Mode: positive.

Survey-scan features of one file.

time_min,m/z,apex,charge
18.24,117.967,7.8e0,-
18.24,142.902,7.1e0,-
18.26,153.014,6.4e0,-
18.27,100.512,1.4e1,-
18.27,141.008,1.3e1,-
18.27,183.993,1.1e1,-
18.27,202.020,8.1e0,-
18.28,244.869,1.7e1,-
18.28,156.014,1.5e1,-
18.28,156.967,1.1e1,-
18.28,102.948,5.1e0,-
18.29,305.904,2.5e1,-
18.29,131.931,8.1e0,-
18.30,184.990,1.5e1,-
18.32,148.977,5.1e0,-
18.32,202.027,7.1e0,-
18.33,117.939,2.2e1,-
18.33,118.952,2.0e1,-
18.33,262.869,1.3e1,-
18.33,291.865,9.1e0,-
18.34,107.957,6.1e0,-
18.35,159.971,4.5e1,-
18.35,111.025,1.8e1,-
18.36,102.953,7.1e0,-
18.37,124.959,7.0e0,-
18.37,142.659,5.1e0,-
18.38,112.962,1.7e1,-
18.38,217.862,8.1e0,-
18.38,118.948,3.4e1,-
18.38,100.933,8.1e0,-
18.38,291.851,7.5e0,-
18.39,102.017,5.6e0,-
18.40,159.976,3.0e1,-
18.42,363.799,1.5e1,-
18.42,126.981,8.7e0,-
18.42,124.962,5.1e0,-
18.43,145.933,1.9e1,-
18.43,115.974,2.4e1,-
18.43,408.788,2.0e1,-
18.43,193.927,1.8e1,-
18.43,304.907,1.7e1,-
18.43,101.970,6.1e0,-
18.44,107.070,6.6e0,-
18.45,156.977,9.1e0,-
18.46,137.965,7.2e0,-
18.47,117.942,2.4e1,-
18.48,303.896,1.8e1,-
18.48,414.744,1.1e1,-
18.48,101.966,6.2e0,-
18.49,185.987,2.9e1,-
18.49,241.891,2.1e1,-
18.49,138.972,7.1e0,-
18.49,287.899,1.9e1,-
18.52,118.946,3.6e1,-
18.52,115.982,1.1e1,-
18.53,163.938,7.1e0,-
18.54,408.787,2.1e1,-
18.54,107.074,6.1e0,-
18.55,177.994,6.1e0,-
18.55,513.845,6.1e0,-
18.56,159.974,3.1e1,-
18.56,186.963,2.7e1,-
18.56,100.936,1.7e1,-
18.56,512.838,8.1e0,-
18.57,156.024,6.1e0,-
18.58,139.971,4.3e1,-
18.58,131.939,7.1e0,-
18.58,116.952,5.3e0,-
18.59,195.916,7.1e0,-
18.62,107.958,1.2e1,-
18.63,149.967,8.1e0,-
18.64,201.015,1.5e1,-
18.65,143.968,4.3e1,-
18.65,159.970,2.1e1,-
18.65,304.908,8.1e0,-
18.65,100.512,6.1e0,-
18.68,143.965,4.6e1,-
18.69,246.866,3.0e1,-
18.70,145.933,3.0e1,-
18.70,408.801,1.9e1,-
18.71,155.008,2.7e1,-
18.71,408.788,1.4e1,-
18.71,135.949,3.4e1,-
18.71,114.971,2.1e1,-
18.71,111.975,1.1e1,-
18.72,117.937,2.4e1,-
18.74,246.871,2.6e1,-
18.74,100.939,1.5e1,-
18.75,185.994,1.9e1,-
18.75,363.799,8.1e0,-
18.76,241.893,1.3e1,-
18.77,146.945,2.0e1,-
18.78,130.971,2.7e1,-
18.79,160.991,2.2e1,-
18.80,117.942,3.9e1,-
18.82,258.893,2.1e1,-
18.82,100.932,1.5e1,-
18.82,128.954,3.0e1,-
18.82,186.962,1.9e1,-
18.82,163.947,1.4e1,-
